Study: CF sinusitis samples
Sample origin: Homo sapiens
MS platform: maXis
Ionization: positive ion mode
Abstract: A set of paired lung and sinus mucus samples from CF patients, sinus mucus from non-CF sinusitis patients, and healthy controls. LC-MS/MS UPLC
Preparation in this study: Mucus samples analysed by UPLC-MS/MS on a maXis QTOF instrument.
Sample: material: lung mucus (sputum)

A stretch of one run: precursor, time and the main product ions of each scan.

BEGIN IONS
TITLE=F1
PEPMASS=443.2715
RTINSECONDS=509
341.2387 100
359.2476 93
323.2298 46
131.0096 18
321.2087 18
324.2401 18
132.9920 16
415.2379 16
155.0318 15
342.2379 14
372.1450 14
112.9942 14
409.1852 14
319.2014 13
360.2627 13
213.0454 13
332.2171 13
373.2631 13
342.8383 12
344.8939 12
194.9405 12
267.1632 12
343.2143 12
361.2685 12
364.2630 12
285.1690 12
313.2100 11
325.2423 11
END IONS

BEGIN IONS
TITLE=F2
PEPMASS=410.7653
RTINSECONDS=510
343.1985 100
339.2260 99
295.1912 52
337.1997 47
349.1462 44
357.2372 44
344.2021 43
362.2131 41
141.0350 39
189.0121 39
297.1800 39
345.2099 37
296.8953 36
270.0269 35
326.0970 35
340.2490 35
321.2168 34
262.1385 34
371.2280 32
169.0663 31
368.1973 31
319.1962 31
347.3487 30
365.3197 30
258.0481 29
309.2811 29
312.3090 29
321.2527 29
END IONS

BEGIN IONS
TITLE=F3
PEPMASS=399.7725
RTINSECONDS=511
339.2226 100
313.2122 52
322.2151 52
295.1988 49
321.2089 44
162.9458 43
321.2491 42
252.1279 41
332.8558 37
287.9991 36
357.2330 36
378.7894 34
319.1978 32
378.2938 32
181.0267 32
314.2181 32
223.0958 29
146.9791 28
245.1644 28
267.1664 28
358.2355 28
184.0759 27
343.2549 27
346.9297 27
223.0512 27
296.1893 27
301.1627 27
343.2106 27
END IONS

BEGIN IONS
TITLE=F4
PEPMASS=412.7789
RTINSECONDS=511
343.1964 100
339.2222 62
337.2072 56
321.2120 45
361.2080 45
301.1458 44
331.2191 38
344.8939 27
181.0240 26
345.2460 25
372.2756 25
315.2350 25
166.0678 25
262.9285 25
283.1394 25
149.0128 24
163.0195 24
184.0743 23
340.2325 23
239.2364 23
140.9596 22
173.0801 22
276.9250 22
276.9582 22
267.1632 21
311.1880 21
371.7689 21
341.2442 21
END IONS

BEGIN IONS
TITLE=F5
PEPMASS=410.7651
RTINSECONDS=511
343.1958 100
339.2234 68
361.2118 66
344.1997 51
321.2160 49
353.2675 41
273.1789 40
321.1826 38
218.0181 37
140.9689 36
325.2531 36
362.2110 36
137.1413 35
121.1083 33
200.9153 33
337.2010 33
338.2129 33
359.2794 33
313.2158 31
363.1965 31
254.1036 31
301.2145 30
340.2307 29
166.0625 28
345.2229 28
171.0075 28
279.0453 28
357.2452 28
END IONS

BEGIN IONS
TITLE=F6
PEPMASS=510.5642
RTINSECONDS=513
510.5639 100
258.2867 11
254.2890 8
284.2940 8
447.9485 8
304.1784 7
508.5909 7
282.3211 6
283.3227 6
398.8010 6
200.9548 6
222.9175 6
287.3050 6
323.1854 6
339.2146 6
153.0508 5
228.9691 5
357.0518 5
286.3111 5
331.2058 5
493.5467 5
410.2567 5
259.2786 5
352.4002 5
508.2486 5
402.8531 5
446.8414 5
236.9271 4
END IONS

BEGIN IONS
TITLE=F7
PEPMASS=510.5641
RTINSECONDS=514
510.5640 100
492.5508 20
254.2827 14
181.0240 12
310.3531 11
468.7093 11
282.3235 11
464.5178 11
256.2689 10
331.2203 10
184.0732 9
195.0127 9
273.0210 9
330.9922 8
418.8266 8
421.8419 8
117.0602 8
268.3062 8
383.3153 8
168.9370 7
259.2786 7
286.3165 7
494.5590 7
365.2361 7
435.9786 7
478.3385 6
211.0978 6
354.9378 6
END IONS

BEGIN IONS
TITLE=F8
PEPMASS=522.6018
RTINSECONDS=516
522.5989 100
311.2126 10
395.4854 10
184.0748 10
293.1624 9
332.2171 9
371.7689 9
355.2153 9
342.8862 9
341.2593 9
350.3745 8
396.8679 8
478.3458 8
419.1973 8
305.2449 8
343.8857 8
487.7974 8
374.8759 7
311.1880 7
480.2970 7
191.0670 7
313.2121 7
375.2497 7
158.9667 7
438.8423 7
188.9628 7
274.1962 7
467.8221 7
END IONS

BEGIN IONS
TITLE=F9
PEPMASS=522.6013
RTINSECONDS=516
522.6049 100
397.9589 17
286.1714 16
291.0909 16
104.1089 15
378.9870 14
475.3030 14
321.2170 14
378.8359 13
448.3698 13
320.2939 13
359.8665 13
133.9277 13
343.1922 13
373.2400 12
368.3822 12
393.1458 12
419.2584 12
420.2574 12
184.0786 11
437.8090 11
228.9360 11
289.2534 11
339.2183 11
272.9125 11
292.9035 11
320.8747 11
330.2105 11
END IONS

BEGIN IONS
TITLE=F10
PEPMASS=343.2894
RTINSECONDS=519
184.0745 100
264.2737 56
222.9145 41
290.9449 38
341.3071 30
300.1481 29
243.8729 28
325.1920 28
185.0818 25
296.9193 16
301.2180 13
341.2630 8
324.9624 4
END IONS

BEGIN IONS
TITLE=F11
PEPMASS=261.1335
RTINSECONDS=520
130.9994 100
198.9202 54
131.9681 51
200.9125 51
246.1126 51
152.9326 47
135.0032 40
261.1341 40
237.9483 39
179.0054 34
149.0104 30
152.9499 25
236.9486 21
134.8598 15
END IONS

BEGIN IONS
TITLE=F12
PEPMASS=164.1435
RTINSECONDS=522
135.1039 100
136.1077 61
120.0823 29
148.1155 28
134.0990 25
122.0958 23
132.0801 22
108.0774 22
END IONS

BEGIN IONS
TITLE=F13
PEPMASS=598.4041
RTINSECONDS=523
598.4065 100
376.8977 34
579.5385 33
133.0907 32
478.3450 32
471.2289 30
322.8599 28
395.3152 28
421.8174 27
336.9276 26
305.1476 26
550.8124 25
595.3498 25
534.8546 25
327.9469 24
208.9491 24
392.8815 24
530.2556 24
120.0353 22
356.1987 22
200.9491 21
487.8150 21
595.3983 21
265.9610 20
321.8879 20
338.3428 20
561.2681 20
582.3110 19
END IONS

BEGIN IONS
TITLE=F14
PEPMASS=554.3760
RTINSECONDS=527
554.3723 100
221.1441 30
142.0983 29
513.8814 28
216.9352 25
370.0441 24
371.2625 23
424.3307 23
552.3361 23
323.1031 21
333.9023 20
478.3493 20
350.8962 19
370.9213 18
390.9195 18
321.2028 18
344.3213 18
298.2754 17
480.8118 17
226.9529 16
227.0369 16
331.2079 16
338.8738 16
329.1518 16
477.2748 16
463.2319 15
479.3249 15
552.2987 14
END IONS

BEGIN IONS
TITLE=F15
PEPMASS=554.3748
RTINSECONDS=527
554.3828 100
503.5753 55
552.3736 54
290.0121 50
528.9824 50
345.1564 49
451.5021 48
328.9496 46
216.9264 45
323.2426 45
441.8031 45
288.9523 41
321.2242 41
504.3393 41
552.6451 39
311.1810 37
441.8533 37
476.3145 36
285.1119 34
346.3035 32
388.9388 32
552.2145 30
452.8267 29
511.2546 27
479.3379 27
423.8267 26
441.7487 25
548.6380 23
END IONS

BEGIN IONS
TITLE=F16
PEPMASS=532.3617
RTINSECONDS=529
532.3643 100
529.8433 24
314.8994 23
446.3745 23
332.2135 21
450.8469 21
333.9424 20
200.9491 19
371.7574 19
528.8451 19
133.0861 19
398.9039 18
527.1667 18
184.0732 18
322.8809 16
330.9009 16
529.4356 16
367.9033 16
529.3212 15
202.0933 14
303.0271 14
465.2430 14
264.2727 14
478.5060 12
347.0780 12
402.1065 12
530.0723 11
262.9317 10
END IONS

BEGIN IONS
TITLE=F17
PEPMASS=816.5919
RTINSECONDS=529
184.0738 100
816.5857 62
757.5226 47
759.5258 39
633.7684 37
547.3801 36
630.5639 33
451.7939 32
204.0882 31
808.5928 31
125.0070 30
186.0768 30
274.0935 29
437.2012 29
633.5449 29
814.6456 29
725.5504 28
782.5538 28
631.5726 28
636.3060 28
270.9729 27
429.2357 27
545.0684 27
516.3069 26
326.1761 26
786.7149 26
771.5220 25
207.2094 25
END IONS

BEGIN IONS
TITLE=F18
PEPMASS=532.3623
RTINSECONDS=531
532.3569 100
133.0861 57
386.2510 53
529.4061 49
313.2135 44
380.2795 42
211.0920 38
266.9550 37
478.3374 37
197.9950 35
330.2503 34
465.1485 34
465.2141 33
476.2971 33
448.8461 33
529.2617 33
343.1774 32
380.7674 31
226.1112 31
239.0886 31
406.8896 31
529.3303 31
335.2055 30
371.2587 29
528.1359 29
387.2764 28
397.2249 28
452.8224 27
END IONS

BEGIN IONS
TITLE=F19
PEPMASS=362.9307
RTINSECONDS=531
158.9640 100
226.9561 70
359.2467 46
305.1649 28
341.2396 26
285.2838 25
342.2379 25
200.8504 25
293.1701 25
300.8856 25
329.2998 23
323.2402 23
324.2238 23
342.2674 22
214.9144 22
293.1317 21
268.2704 19
301.8884 19
227.9614 13
END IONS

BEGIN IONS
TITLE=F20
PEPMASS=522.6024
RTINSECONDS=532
522.6045 100
460.8149 5
270.3082 4
361.2723 4
300.8795 4
348.3583 4
377.2764 4
221.1234 4
330.2539 3
413.8440 3
516.4652 3
126.0595 3
259.9359 3
330.8871 3
349.2020 3
322.8752 3
347.2189 3
279.1218 3
380.2316 3
520.1579 3
135.0540 3
382.9608 3
385.1878 3
514.8067 3
296.0660 3
425.3522 3
340.8770 2
483.2368 2
END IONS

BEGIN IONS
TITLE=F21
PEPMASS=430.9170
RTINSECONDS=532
158.9641 100
224.1047 48
322.9207 46
429.3181 43
124.0188 39
311.2969 39
321.2384 38
300.8913 36
322.8634 36
198.1434 35
226.9483 35
290.1918 35
389.2803 34
193.0915 33
283.1293 33
185.1359 30
339.2072 24
361.2912 22
295.1284 20
160.1104 18
428.2549 17
266.9778 15
264.3245 14
363.2723 11
END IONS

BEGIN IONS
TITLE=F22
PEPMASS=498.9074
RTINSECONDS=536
226.9531 100
158.9661 29
95.0512 22
466.3228 17
294.8618 16
195.9866 16
496.5526 16
371.1667 15
135.0818 15
497.3734 14
184.0705 14
227.9554 14
276.9615 13
294.9404 13
457.2631 13
495.5021 13
334.9032 12
497.2358 11
99.1160 10
279.1151 10
362.9378 10
478.5060 9
496.9607 8
497.2713 8
413.2289 7
161.1446 6
496.5969 4
321.9629 2
END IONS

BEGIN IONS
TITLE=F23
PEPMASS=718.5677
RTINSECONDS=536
184.0751 100
718.5674 28
243.9443 27
575.5083 20
163.1491 18
185.0763 18
525.9064 18
678.0389 16
466.8624 16
558.8143 16
158.9742 15
270.9860 15
467.2584 15
580.4155 15
241.9250 14
567.7935 14
578.5133 14
716.4498 14
453.8648 14
577.5276 14
716.2527 14
477.3314 14
543.5084 14
181.0776 13
400.8624 13
486.5060 13
330.8804 13
384.2705 12
END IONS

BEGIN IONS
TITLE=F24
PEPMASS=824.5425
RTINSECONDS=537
184.0758 100
754.5441 91
755.5499 82
756.5552 77
758.5634 45
696.4565 39
757.5792 38
420.8796 36
820.6190 35
640.7919 35
438.3380 34
740.4321 34
398.9123 32
817.6248 32
345.1971 32
757.5482 31
265.9610 31
135.0032 30
573.4984 30
223.9825 30
695.4858 28
329.2493 28
759.5676 28
375.2536 27
781.5266 27
488.8881 26
815.5660 26
720.8193 25
END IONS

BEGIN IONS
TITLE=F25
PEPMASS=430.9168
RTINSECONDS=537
158.9673 100
226.9549 96
176.9848 33
209.0469 33
417.2315 31
329.2204 30
312.1648 29
308.2530 28
313.2135 28
227.9524 26
389.2057 25
389.3196 25
294.1446 23
138.9887 22
183.0648 22
283.2733 19
376.2952 17
227.0729 16
300.8744 16
321.2028 12
END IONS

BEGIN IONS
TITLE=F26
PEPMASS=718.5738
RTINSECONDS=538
184.0759 100
577.5151 31
578.5219 18
185.0747 16
239.2413 10
200.9537 10
466.8659 9
447.9170 9
240.2409 9
336.9422 9
226.9520 8
533.8270 8
265.2766 8
441.4267 8
444.8950 8
556.5161 8
313.2804 8
540.7883 8
666.5267 8
535.8752 7
462.3713 7
715.5499 7
339.3130 7
423.3147 7
378.2821 7
403.8644 7
521.3796 7
538.4444 7
END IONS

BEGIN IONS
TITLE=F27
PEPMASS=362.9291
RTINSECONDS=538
158.9664 100
226.9550 67
300.8906 57
278.9323 42
276.9350 41
116.0525 36
297.1319 34
323.2390 33
255.1389 30
141.1651 26
282.8782 26
361.2345 26
308.1552 20
301.8953 14
361.1740 12
END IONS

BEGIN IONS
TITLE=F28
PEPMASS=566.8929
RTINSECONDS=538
158.9624 100
226.9505 87
300.8890 29
437.2345 28
249.9458 27
491.5804 26
502.3390 26
295.1045 25
282.2527 25
189.0887 24
326.9026 22
371.2165 22
228.9571 22
423.8390 21
528.4653 21
216.9205 20
565.3772 20
321.2170 19
377.1875 18
394.4017 17
478.3363 17
564.6111 17
338.8665 17
504.3214 16
295.0054 16
283.1126 15
322.8599 13
425.4096 13
END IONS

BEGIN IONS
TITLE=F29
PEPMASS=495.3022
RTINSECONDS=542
495.3080 100
226.9549 21
382.8401 20
363.2496 18
335.1181 17
220.9370 16
134.0199 15
158.9667 14
179.0666 14
493.2453 13
184.0705 12
322.8777 11
360.8488 11
377.2416 10
489.9227 7
351.1647 6
487.9557 3
END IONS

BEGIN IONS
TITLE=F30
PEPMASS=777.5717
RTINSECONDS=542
146.9831 100
184.0763 69
597.4922 69
721.4915 63
337.2747 61
777.5722 59
735.5178 52
639.5724 45
159.1198 38
109.0998 34
389.3109 33
164.0095 32
157.1228 30
414.2693 30
545.4866 30
754.5353 29
769.5719 29
338.2926 29
633.5530 29
439.2301 27
633.5930 27
184.1056 27
362.2792 27
363.2837 27
512.3217 27
598.4854 27
339.2933 26
731.4891 26
END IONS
